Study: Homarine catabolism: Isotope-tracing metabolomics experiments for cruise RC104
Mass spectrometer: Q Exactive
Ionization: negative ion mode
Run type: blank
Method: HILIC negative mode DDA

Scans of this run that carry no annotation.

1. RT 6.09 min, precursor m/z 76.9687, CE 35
moz = np.array([59.9660, 59.9840, 76.9688])
int = np.array([31, 16, 1000])

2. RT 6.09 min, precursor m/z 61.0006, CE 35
moz = np.array([60.9918])
int = np.array([1000])

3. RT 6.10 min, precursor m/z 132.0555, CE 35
moz = np.array([65.0131, 67.0289, 77.0132, 81.0444, 85.8894, 90.0338, 91.0288, 93.0003, 105.0446, 132.0556])
int = np.array([77, 490, 110, 100, 71, 64, 1000, 96, 322, 988])

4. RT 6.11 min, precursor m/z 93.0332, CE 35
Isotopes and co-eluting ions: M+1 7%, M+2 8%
moz = np.array([53.9445, 65.0132, 65.0384, 65.9972, 73.0103, 74.9895, 93.0333])
int = np.array([7, 26, 12, 20, 54, 17, 1000])

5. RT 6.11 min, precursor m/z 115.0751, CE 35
moz = np.array([59.0126, 61.0394, 63.9650, 71.0127, 71.0490, 73.0213, 73.0395, 74.9926, 97.9300, 115.0752])
int = np.array([49, 41, 39, 48, 96, 40, 101, 49, 175, 1000])

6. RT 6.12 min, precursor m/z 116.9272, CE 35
moz = np.array([73.0282, 90.0085, 99.9245, 116.9273])
int = np.array([10, 11, 206, 1000])

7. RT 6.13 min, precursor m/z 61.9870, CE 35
moz = np.array([61.9871, 61.9951])
int = np.array([1000, 176])

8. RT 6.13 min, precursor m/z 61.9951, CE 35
moz = np.array([61.9871, 61.9951])
int = np.array([1000, 180])

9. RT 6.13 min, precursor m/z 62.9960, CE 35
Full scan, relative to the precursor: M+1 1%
moz = np.array([62.9961])
int = np.array([1000])

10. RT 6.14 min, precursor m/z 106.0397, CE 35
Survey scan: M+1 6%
moz = np.array([59.0351, 59.9953, 64.0180, 65.0133, 66.9103, 79.0288, 106.0398])
int = np.array([7, 73, 102, 135, 8, 8, 1000])

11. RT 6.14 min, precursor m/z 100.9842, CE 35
moz = np.array([56.0344, 56.9945, 58.0286, 60.9918, 61.9870, 74.9926])
int = np.array([165, 1000, 303, 602, 327, 499])

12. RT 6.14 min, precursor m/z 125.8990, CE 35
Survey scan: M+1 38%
moz = np.array([51.0884, 66.3480, 69.1685, 71.3594, 72.1704, 72.1872, 78.9017, 80.7916, 86.9952, 111.4882, 112.5413, 125.8986])
int = np.array([29, 31, 31, 28, 34, 35, 40, 30, 34, 30, 36, 1000])

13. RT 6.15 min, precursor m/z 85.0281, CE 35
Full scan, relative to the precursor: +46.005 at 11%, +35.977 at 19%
moz = np.array([68.9549, 79.0124, 85.0282])
int = np.array([508, 67, 1000])

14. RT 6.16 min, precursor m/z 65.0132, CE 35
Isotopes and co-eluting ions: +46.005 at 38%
moz = np.array([62.2882, 65.0132])
int = np.array([12, 1000])

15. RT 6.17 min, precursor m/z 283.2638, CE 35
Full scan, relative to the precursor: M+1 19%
moz = np.array([221.0392, 283.2639])
int = np.array([5, 1000])

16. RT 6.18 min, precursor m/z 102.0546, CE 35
moz = np.array([57.0811, 61.9871, 73.0282, 97.0423, 102.0548])
int = np.array([41, 505, 625, 43, 1000])

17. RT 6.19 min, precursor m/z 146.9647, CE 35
moz = np.array([61.9871])
int = np.array([1000])

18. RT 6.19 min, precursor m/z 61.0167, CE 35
moz = np.array([60.9918])
int = np.array([1000])

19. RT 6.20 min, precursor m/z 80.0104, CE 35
moz = np.array([50.7270, 51.3415, 51.7601, 62.7877, 66.5811])
int = np.array([978, 825, 1000, 780, 896])

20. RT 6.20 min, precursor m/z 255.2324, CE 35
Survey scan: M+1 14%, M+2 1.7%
moz = np.array([255.2327])
int = np.array([1000])

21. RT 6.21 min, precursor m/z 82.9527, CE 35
moz = np.array([66.9580, 82.9529])
int = np.array([54, 1000])

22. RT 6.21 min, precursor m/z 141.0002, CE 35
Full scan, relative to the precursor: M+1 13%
moz = np.array([50.0118, 63.9612, 74.0036, 74.9925, 141.0006])
int = np.array([42, 302, 44, 1000, 271])

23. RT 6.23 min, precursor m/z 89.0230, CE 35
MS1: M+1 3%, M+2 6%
moz = np.array([67.0333, 69.9158, 71.0126, 72.9891, 87.0074, 89.0231])
int = np.array([6, 6, 34, 5, 19, 1000])

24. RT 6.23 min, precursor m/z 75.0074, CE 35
moz = np.array([55.4280, 55.7175, 59.9661, 72.4235, 75.0075])
int = np.array([42, 44, 276, 54, 1000])

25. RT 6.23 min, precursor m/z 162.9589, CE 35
moz = np.array([56.9945, 61.9871, 121.0508, 122.9663, 140.9771, 162.9590])
int = np.array([1000, 113, 208, 452, 265, 72])

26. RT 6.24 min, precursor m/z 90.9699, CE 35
moz = np.array([50.0024, 55.9970, 59.0127, 59.0832, 59.9661, 73.8920, 74.9895, 75.9610, 90.9701])
int = np.array([165, 41, 144, 38, 179, 51, 924, 120, 1000])

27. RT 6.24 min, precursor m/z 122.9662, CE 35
moz = np.array([56.9946, 59.9841, 64.0179, 67.9035, 72.0691, 77.0129, 81.0445, 82.0285])
int = np.array([1000, 303, 227, 221, 248, 222, 944, 414])

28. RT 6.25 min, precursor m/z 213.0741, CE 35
moz = np.array([63.9612, 64.9690, 65.9684, 92.0493, 93.0526, 136.0428, 137.0462, 141.0005, 142.0041, 147.0997, 149.1154, 156.0114, 157.0151, 213.0779])
int = np.array([96, 208, 15, 29, 33, 26, 13, 31, 43, 72, 109, 16, 24, 1000])

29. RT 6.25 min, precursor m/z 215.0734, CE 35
moz = np.array([65.9570, 66.9648, 92.0493, 93.0525, 138.0384, 139.0419, 142.9965, 143.9998, 144.0076, 147.0998, 149.1154, 158.0074, 159.0108, 215.0734])
int = np.array([111, 203, 26, 36, 21, 18, 30, 45, 30, 82, 125, 15, 32, 1000])

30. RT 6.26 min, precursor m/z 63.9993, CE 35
moz = np.array([53.0087, 54.0766, 63.9994])
int = np.array([22, 23, 1000])

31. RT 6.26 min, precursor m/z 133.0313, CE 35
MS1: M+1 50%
moz = np.array([74.9894, 79.0698, 92.0239, 93.0001, 106.0398, 133.0316])
int = np.array([255, 70, 120, 1000, 103, 604])

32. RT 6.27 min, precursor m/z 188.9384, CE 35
moz = np.array([56.9945, 59.9840, 106.0397, 147.0665, 188.9385])
int = np.array([767, 125, 34, 51, 1000])

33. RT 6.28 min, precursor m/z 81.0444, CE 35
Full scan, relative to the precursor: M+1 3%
moz = np.array([64.0180, 65.0132, 81.0445])
int = np.array([50, 181, 1000])

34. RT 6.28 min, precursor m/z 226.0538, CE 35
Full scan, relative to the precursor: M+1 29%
moz = np.array([57.0333, 61.9872, 63.9610, 79.1050, 92.0492, 141.0005, 156.0115, 166.0533, 209.1545, 226.0537])
int = np.array([1000, 238, 41, 41, 106, 241, 993, 50, 58, 521])

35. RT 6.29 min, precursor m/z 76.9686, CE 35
moz = np.array([59.9660, 59.9840, 76.9688])
int = np.array([33, 21, 1000])

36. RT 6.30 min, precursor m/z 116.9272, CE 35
moz = np.array([90.0084, 99.9245, 116.9273])
int = np.array([12, 203, 1000])

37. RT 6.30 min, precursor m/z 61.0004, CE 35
moz = np.array([60.9918])
int = np.array([1000])

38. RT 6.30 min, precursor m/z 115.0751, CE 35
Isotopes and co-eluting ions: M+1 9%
moz = np.array([54.9080, 63.9171, 71.0126, 71.0490, 86.0549, 96.0451, 96.8767, 97.9301, 115.0753])
int = np.array([32, 34, 86, 94, 33, 35, 35, 128, 1000])

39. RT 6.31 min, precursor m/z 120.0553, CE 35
moz = np.array([61.9871, 65.9973, 74.9863, 97.9001, 97.9972, 103.9189, 120.0555])
int = np.array([169, 53, 50, 49, 43, 51, 1000])

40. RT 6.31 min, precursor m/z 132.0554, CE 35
moz = np.array([65.0133, 67.0289, 77.0133, 81.0445, 91.0289, 97.9198, 105.0446, 132.0555])
int = np.array([175, 672, 244, 181, 1000, 89, 329, 987])

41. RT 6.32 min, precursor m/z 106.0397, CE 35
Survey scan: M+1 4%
moz = np.array([59.9953, 64.0180, 65.0132, 79.0288, 106.0398])
int = np.array([39, 107, 134, 7, 1000])

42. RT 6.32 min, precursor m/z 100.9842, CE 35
moz = np.array([53.9001, 56.9945, 60.9918, 69.0548, 74.9925, 83.8928])
int = np.array([165, 1000, 409, 170, 325, 190])

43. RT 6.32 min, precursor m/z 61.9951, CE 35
moz = np.array([61.9871, 61.9951])
int = np.array([1000, 227])

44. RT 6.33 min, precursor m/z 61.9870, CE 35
moz = np.array([61.9871, 61.9951])
int = np.array([1000, 227])

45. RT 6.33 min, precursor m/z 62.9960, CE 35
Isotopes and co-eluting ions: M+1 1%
moz = np.array([62.9961])
int = np.array([1000])

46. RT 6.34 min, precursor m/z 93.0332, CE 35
moz = np.array([63.0597, 65.0132, 65.0384, 65.9973, 69.0784, 73.0102, 74.9895, 88.0141, 93.0333])
int = np.array([6, 30, 23, 15, 6, 51, 26, 7, 1000])

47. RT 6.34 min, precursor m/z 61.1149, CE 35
moz = np.array([60.9918])
int = np.array([1000])

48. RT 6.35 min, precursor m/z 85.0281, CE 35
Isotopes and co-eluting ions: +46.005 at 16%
moz = np.array([61.9807, 64.0154, 68.9532, 68.9550, 69.0473, 85.0282])
int = np.array([58, 57, 58, 418, 59, 1000])

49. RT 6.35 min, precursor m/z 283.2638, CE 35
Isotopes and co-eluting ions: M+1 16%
moz = np.array([283.2642])
int = np.array([1000])

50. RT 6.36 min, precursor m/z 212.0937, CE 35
moz = np.array([63.9612, 64.9691, 92.0494, 93.0334, 136.0428, 141.0006, 146.0966, 148.1122, 156.0116])
int = np.array([480, 1000, 291, 41, 223, 440, 395, 654, 209])

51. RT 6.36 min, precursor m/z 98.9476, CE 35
moz = np.array([54.9427, 82.9529, 98.9478])
int = np.array([6, 23, 1000])

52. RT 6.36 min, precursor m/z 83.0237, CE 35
moz = np.array([66.9580, 83.0238])
int = np.array([166, 1000])

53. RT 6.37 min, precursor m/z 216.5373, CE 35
moz = np.array([55.0722, 66.9648, 68.9640, 118.8811, 144.0080, 154.0570, 178.0209, 189.9299])
int = np.array([215, 439, 263, 255, 1000, 312, 281, 246])

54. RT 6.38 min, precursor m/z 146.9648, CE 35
moz = np.array([61.9871])
int = np.array([1000])

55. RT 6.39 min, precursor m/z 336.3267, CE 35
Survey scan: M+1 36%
moz = np.array([54.9888, 58.0285, 59.9200, 82.9001, 109.1501, 115.0023, 166.0968, 179.0190, 268.3055, 270.7147, 274.8798, 336.3271])
int = np.array([17, 51, 17, 18, 19, 19, 20, 21, 21, 25, 24, 1000])

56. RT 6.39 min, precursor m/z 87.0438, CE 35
moz = np.array([52.4866, 54.9640, 61.2044, 75.6880, 78.9676, 87.0438])
int = np.array([30, 37, 38, 38, 39, 1000])

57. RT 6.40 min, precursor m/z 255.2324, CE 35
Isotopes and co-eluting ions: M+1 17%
moz = np.array([255.2326])
int = np.array([1000])

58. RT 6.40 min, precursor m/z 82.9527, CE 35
moz = np.array([66.9579, 82.9529])
int = np.array([59, 1000])

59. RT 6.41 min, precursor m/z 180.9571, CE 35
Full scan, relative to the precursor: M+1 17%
moz = np.array([74.9925, 95.9746, 140.9644, 158.9753, 180.9572])
int = np.array([1000, 49, 451, 176, 57])

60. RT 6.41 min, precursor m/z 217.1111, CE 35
moz = np.array([79.0393, 120.0106, 133.0598, 144.0087, 145.0116])
int = np.array([765, 891, 823, 971, 1000])

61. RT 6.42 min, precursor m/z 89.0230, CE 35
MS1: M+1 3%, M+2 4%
moz = np.array([51.9413, 61.9476, 62.0037, 71.0125, 87.0074, 89.0231])
int = np.array([5, 6, 6, 35, 31, 1000])

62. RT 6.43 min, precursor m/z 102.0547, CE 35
moz = np.array([51.7299, 53.7561, 56.5675, 58.7499, 61.9871, 69.2750, 72.3057, 73.0282, 102.0548])
int = np.array([58, 56, 56, 56, 592, 66, 58, 861, 1000])

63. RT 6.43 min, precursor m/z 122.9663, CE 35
moz = np.array([56.9946, 59.9841, 79.0288, 81.0446, 82.0284, 98.9880, 102.0178, 116.0427])
int = np.array([669, 272, 179, 1000, 257, 151, 176, 170])

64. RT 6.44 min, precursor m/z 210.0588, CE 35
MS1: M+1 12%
moz = np.array([63.9612, 64.9690, 92.0492, 141.0004, 156.0114, 156.0556, 183.0666, 210.0588])
int = np.array([124, 144, 72, 610, 537, 28, 34, 1000])

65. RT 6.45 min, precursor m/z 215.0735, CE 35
moz = np.array([65.9570, 66.9648, 92.0492, 93.0526, 138.0383, 139.0418, 142.9963, 143.9998, 144.0078, 147.0998, 149.1154, 158.0074, 159.0111, 215.0735])
int = np.array([108, 219, 29, 44, 21, 15, 38, 49, 44, 79, 125, 18, 22, 1000])

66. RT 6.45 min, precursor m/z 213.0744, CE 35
moz = np.array([63.9612, 64.9690, 92.0493, 93.0527, 136.0427, 137.0462, 141.0005, 142.0040, 147.0998, 148.1121, 149.1154, 156.0115, 157.0150, 213.0779])
int = np.array([88, 200, 31, 34, 25, 14, 38, 50, 64, 15, 111, 16, 23, 1000])

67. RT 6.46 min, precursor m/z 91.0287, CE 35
moz = np.array([50.0024, 59.0127, 59.9661, 64.0180, 74.9895, 75.9610, 80.9180, 91.0289])
int = np.array([188, 37, 69, 39, 430, 71, 25, 1000])

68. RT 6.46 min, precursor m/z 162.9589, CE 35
moz = np.array([56.9945, 101.0231, 121.0508, 122.9664, 140.9771, 162.9590])
int = np.array([1000, 50, 230, 422, 312, 79])

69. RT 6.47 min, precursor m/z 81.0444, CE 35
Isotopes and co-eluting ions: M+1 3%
moz = np.array([64.0180, 65.0133, 81.0445])
int = np.array([54, 194, 1000])

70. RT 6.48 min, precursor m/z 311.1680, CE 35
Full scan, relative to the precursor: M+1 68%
moz = np.array([56.9945, 61.9871, 78.9481, 124.0567, 166.0534, 183.0115, 184.0194, 188.9387, 204.9129, 206.9490, 223.8732, 256.1220, 308.7419, 311.1686])
int = np.array([45, 21, 13, 14, 49, 175, 32, 132, 72, 62, 16, 13, 13, 1000])

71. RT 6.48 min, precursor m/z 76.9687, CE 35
moz = np.array([59.9661, 59.9841, 76.9688])
int = np.array([32, 15, 1000])

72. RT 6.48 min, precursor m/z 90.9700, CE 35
moz = np.array([50.0024, 58.9795, 59.0126, 59.9661, 64.0180, 74.9895, 75.9611, 76.0303, 90.9701])
int = np.array([365, 42, 104, 131, 103, 899, 122, 43, 1000])

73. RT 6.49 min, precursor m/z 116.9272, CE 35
moz = np.array([99.9245, 116.9273])
int = np.array([206, 1000])

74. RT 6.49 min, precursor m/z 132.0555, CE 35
moz = np.array([51.9927, 65.0134, 67.0289, 77.0133, 81.0446, 91.0289, 93.0002, 97.1291, 99.8972, 105.0446, 123.9696, 132.0557])
int = np.array([77, 170, 702, 219, 205, 1000, 231, 78, 83, 248, 91, 769])

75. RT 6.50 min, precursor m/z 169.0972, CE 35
moz = np.array([56.9554, 58.9726, 61.9871, 81.9520, 84.9499, 169.0974])
int = np.array([32, 32, 85, 36, 109, 1000])

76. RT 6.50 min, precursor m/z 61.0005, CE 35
moz = np.array([60.9919])
int = np.array([1000])

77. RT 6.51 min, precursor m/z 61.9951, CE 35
moz = np.array([61.9871, 61.9951])
int = np.array([1000, 277])

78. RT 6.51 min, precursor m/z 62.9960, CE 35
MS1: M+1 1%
moz = np.array([60.9918, 62.9961])
int = np.array([6, 1000])

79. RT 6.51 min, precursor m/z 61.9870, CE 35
moz = np.array([61.9871, 61.9952])
int = np.array([1000, 272])

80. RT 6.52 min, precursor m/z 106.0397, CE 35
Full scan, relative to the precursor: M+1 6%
moz = np.array([59.9952, 64.0180, 65.0132, 106.0398])
int = np.array([55, 104, 142, 1000])

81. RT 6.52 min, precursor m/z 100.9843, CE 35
moz = np.array([56.9945, 58.0286, 60.9918, 74.9925, 85.9953])
int = np.array([1000, 245, 434, 469, 168])

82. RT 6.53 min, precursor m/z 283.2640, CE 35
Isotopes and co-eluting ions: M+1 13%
moz = np.array([283.2639])
int = np.array([1000])

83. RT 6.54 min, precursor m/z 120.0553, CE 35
moz = np.array([61.0903, 61.9871, 62.0510, 65.9973, 67.8801, 68.0369, 74.8806, 79.1062, 120.0556])
int = np.array([37, 99, 35, 74, 32, 38, 39, 37, 1000])

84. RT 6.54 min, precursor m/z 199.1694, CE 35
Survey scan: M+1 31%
moz = np.array([64.0055, 71.0811, 71.0978, 74.9925, 92.9062, 114.0794, 155.0706, 199.1697])
int = np.array([28, 27, 30, 57, 28, 39, 35, 1000])

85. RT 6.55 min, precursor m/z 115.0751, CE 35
moz = np.array([71.0126, 71.0490, 73.0394, 79.0289, 92.9275, 97.9301, 115.0753])
int = np.array([86, 86, 88, 44, 37, 139, 1000])

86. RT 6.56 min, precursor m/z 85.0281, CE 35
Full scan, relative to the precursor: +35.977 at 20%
moz = np.array([65.9586, 68.9550, 85.0282])
int = np.array([57, 416, 1000])

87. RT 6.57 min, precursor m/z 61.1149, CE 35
moz = np.array([60.9918])
int = np.array([1000])

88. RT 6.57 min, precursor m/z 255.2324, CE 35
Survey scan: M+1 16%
moz = np.array([255.2327])
int = np.array([1000])

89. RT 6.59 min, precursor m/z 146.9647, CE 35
moz = np.array([61.9871])
int = np.array([1000])

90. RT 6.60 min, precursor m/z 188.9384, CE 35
moz = np.array([56.9945, 59.9840, 147.0666, 188.9385])
int = np.array([948, 154, 48, 1000])

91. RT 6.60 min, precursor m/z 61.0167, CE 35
moz = np.array([60.9918])
int = np.array([1000])
